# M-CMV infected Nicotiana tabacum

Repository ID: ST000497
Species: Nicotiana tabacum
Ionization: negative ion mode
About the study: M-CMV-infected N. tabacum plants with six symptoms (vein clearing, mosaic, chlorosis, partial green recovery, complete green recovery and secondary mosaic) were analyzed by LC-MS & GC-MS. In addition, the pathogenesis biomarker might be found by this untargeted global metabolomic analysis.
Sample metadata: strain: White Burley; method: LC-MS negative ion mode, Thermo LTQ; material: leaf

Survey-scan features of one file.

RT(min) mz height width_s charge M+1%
4.91 286.6 1.0e3 5 - -
4.91 703.4 9.8e2 2 - -
4.91 579.3 8.8e2 6 - -
4.91 602.8 8.2e2 6 - -
4.92 462.6 2.6e3 2 - -
4.92 315.3 2.4e3 2 - -
4.92 608.6 1.8e3 3 - -
4.92 480.4 1.6e3 2 - -
4.92 410.2 1.3e3 2 - -
4.92 689.6 1.2e3 7 - -
4.92 901.1 1.2e3 3 - -
4.92 479.2 1.1e3 5 - -
4.92 629.6 1.0e3 5 - -
4.92 673.3 1.0e3 5 - -
4.92 805.4 9.3e2 7 - -
4.92 438.5 9.2e2 8 - -
4.92 439.5 3.2e3 2 - -
4.92 494.8 1.9e3 3 - -
4.92 795.3 1.8e3 4 - -
4.92 666.9 1.5e3 2 - -
4.92 403.2 1.5e3 6 - -
4.92 419.4 1.4e3 3 - -
4.92 607.4 1.3e3 3 - -
4.92 793.7 1.1e3 8 - -
4.92 456.6 9.8e2 17 - -
4.92 459.6 9.2e2 4 - -
4.92 713.3 9.1e2 6 - -
4.92 341.4 8.6e2 3 - -
4.92 899.9 8.3e2 7 - -
4.93 759.4 6.5e3 2 1 36
4.93 400.5 1.6e3 4 - -
4.93 330.5 1.3e3 9 - -
4.93 502.6 1.3e3 9 - -
4.93 376.8 1.1e3 2 - -
4.93 750.4 9.5e2 4 - -
4.94 393.2 3.7e3 2 - -
4.94 321.1 2.6e3 2 - -
4.94 503.4 2.1e3 12 - -
4.94 376.3 1.3e3 6 - -
4.94 456.7 1.0e3 9 - -
4.94 689.0 1.0e3 5 - -
4.94 835.4 9.9e2 9 - -
4.94 391.1 9.8e2 10 - -
4.95 291.3 6.7e3 2 - -
4.95 435.4 5.0e3 3 1 36
4.95 461.4 2.1e3 3 - -
4.95 518.6 1.8e3 5 - -
4.95 670.6 1.2e3 9 - -
4.95 336.6 1.0e3 7 - -
4.95 335.7 9.5e2 4 - -
4.95 388.2 9.3e2 4 - -
4.95 873.4 9.3e2 5 - -
4.95 649.1 8.8e2 4 - -
4.95 539.4 8.3e2 10 - -
4.95 715.2 4.4e3 2 - -
4.95 343.2 2.0e3 3 - -
4.95 465.3 1.5e3 9 - -
4.95 687.6 1.1e3 8 - -
4.95 909.8 8.6e2 3 - -
4.95 420.6 8.4e2 3 - -
4.95 745.6 8.3e2 5 - -
4.96 667.5 4.8e3 6 1 44
4.96 287.2 2.0e3 2 - -
4.97 591.4 2.8e3 2 - -
4.97 569.4 2.7e3 2 - -
4.97 520.4 1.7e3 4 - -
4.97 919.3 1.6e3 4 - -
4.97 354.4 1.3e3 3 - -
4.97 623.5 1.1e3 5 - -
4.97 984.6 1.0e3 4 - -
4.97 584.7 9.4e2 8 - -
4.97 788.0 9.0e2 4 - -
4.97 493.4 8.3e2 6 - -
4.98 523.4 2.8e3 4 - -
4.98 352.4 2.6e3 4 - -
4.98 319.4 2.0e3 3 - -
4.98 790.4 1.1e3 3 - -
4.98 608.4 1.1e3 4 - -
4.98 236.2 1.9e3 2 - -
4.98 963.6 1.3e3 3 - -
4.98 875.5 1.1e3 7 - -
4.98 475.4 9.0e2 3 - -
4.98 869.4 8.6e2 7 - -
4.99 356.6 2.3e3 11 - -
4.99 696.8 2.1e3 4 - -
4.99 501.4 1.8e3 3 - -
4.99 706.7 1.4e3 7 - -
4.99 961.4 1.0e3 5 - -
4.99 176.1 9.6e2 9 - -
4.99 891.3 8.5e2 5 - -
4.99 877.7 8.5e2 3 - -
4.99 252.2 8.5e2 13 - -
4.99 857.1 8.3e2 5 - -
5.00 699.2 4.1e3 3 1 46
5.00 817.2 1.9e3 3 - -
5.00 504.7 1.7e3 2 - -
5.00 613.6 1.1e3 5 - -
5.01 238.4 1.8e3 3 - -
5.01 904.6 1.4e3 3 1 83
5.01 901.7 1.1e3 5 - -
5.01 633.2 1.1e3 13 - -
5.01 455.4 9.8e2 8 - -
5.01 726.5 8.9e2 5 - -
5.01 974.4 8.9e2 4 - -
5.01 519.4 4.1e3 2 - -
5.01 383.1 3.6e3 2 - -
5.01 424.3 2.7e3 3 - -
5.01 444.3 1.4e3 3 - -
5.01 417.0 1.4e3 6 - -
5.01 664.8 1.1e3 5 - -
5.02 483.3 3.2e3 8 1 41
5.02 364.7 3.1e3 3 - -
5.02 344.8 2.3e3 4 - -
5.02 663.4 1.3e3 6 - -
5.02 583.5 1.3e3 4 - -
5.02 568.5 1.2e3 5 - -
5.02 827.3 1.1e3 5 - -
5.02 807.6 8.5e2 5 - -
5.03 665.2 3.0e3 2 1 55
5.03 887.8 1.2e3 5 - -
5.03 820.8 9.4e2 4 - -
5.03 716.5 8.9e2 5 - -
5.03 713.1 8.8e2 5 - -
5.03 500.3 8.7e2 6 - -
5.04 707.4 6.3e3 5 1 55
5.04 221.2 4.1e3 2 - -
5.04 427.3 3.3e3 3 - -
5.04 235.2 2.5e3 2 - -
5.04 469.3 1.7e3 5 - -
5.04 461.4 1.1e3 7 - -
5.04 459.3 9.8e2 7 - -
5.04 730.4 9.7e2 3 - -
5.04 653.5 8.9e2 12 - -
5.05 474.9 5.4e3 3 - -
5.05 250.9 3.8e3 11 - -
5.05 239.1 3.4e3 3 - -
5.05 697.1 3.1e3 7 - -
5.05 527.4 2.0e3 4 - -
5.05 671.5 1.4e3 7 - -
5.05 771.5 1.3e3 10 - -
5.05 729.4 1.2e3 8 - -
5.05 552.6 1.1e3 5 - -
5.05 541.3 1.1e3 8 - -
5.05 428.4 3.2e3 3 - -
5.05 474.5 2.8e3 5 - -
5.05 305.3 2.6e3 2 - -
5.05 421.1 2.2e3 2 - -
5.05 631.5 1.9e3 2 1 60
5.05 714.3 1.6e3 2 - -
5.05 230.1 1.4e3 14 - -
5.05 222.2 1.3e3 15 - -
5.05 416.4 1.1e3 3 - -
5.05 655.5 1.0e3 8 - -
5.05 804.6 9.7e2 6 - -
5.05 471.4 9.2e2 5 - -
5.05 872.6 8.6e2 7 - -
5.06 336.6 1.8e3 3 - -
5.06 543.2 1.7e3 2 - -
5.06 687.2 1.2e3 3 - -
5.06 916.5 1.0e3 2 - -
5.06 728.2 9.2e2 12 - -
5.06 719.4 8.4e2 4 - -
5.06 259.2 8.2e2 3 - -
5.07 280.3 4.2e3 2 - -
5.07 381.3 3.7e3 6 - -
5.07 769.6 1.8e3 2 - -
5.07 247.0 1.8e3 2 - -
5.07 565.3 1.1e3 4 - -
5.07 956.7 1.1e3 4 - -
5.07 443.2 1.1e3 4 - -
5.07 772.5 9.6e2 13 - -
5.07 959.6 9.5e2 5 - -
5.07 661.5 9.0e2 5 - -
5.07 684.4 8.8e2 4 - -
5.08 355.3 2.2e3 4 - -
5.08 412.3 1.5e3 4 - -
5.08 812.4 1.2e3 4 1 79
5.08 589.2 8.7e2 3 - -
5.08 362.4 8.6e2 11 - -
5.08 741.6 8.6e2 4 - -
5.09 183.1 5.2e3 25 - -
5.09 409.1 4.1e3 2 1 30
5.09 426.3 2.9e3 4 - -
5.09 651.5 2.5e3 6 1 57
5.09 352.8 1.3e3 4 - -
5.09 725.7 1.2e3 6 - -
5.09 712.6 1.2e3 9 - -
5.09 479.6 9.4e2 4 - -
5.09 368.3 8.5e2 4 - -
5.09 689.3 6.3e3 3 1 47
5.09 437.4 4.0e3 2 - -
5.09 257.2 3.6e3 2 - -
5.09 650.5 3.5e3 2 - -
5.09 593.3 3.5e3 3 - -
5.09 705.3 1.9e3 6 - -
5.09 779.4 1.8e3 3 - -
5.09 672.6 1.6e3 8 1 62
5.09 530.8 1.5e3 4 - -
5.09 286.6 1.3e3 7 - -
5.09 484.4 1.2e3 9 - -
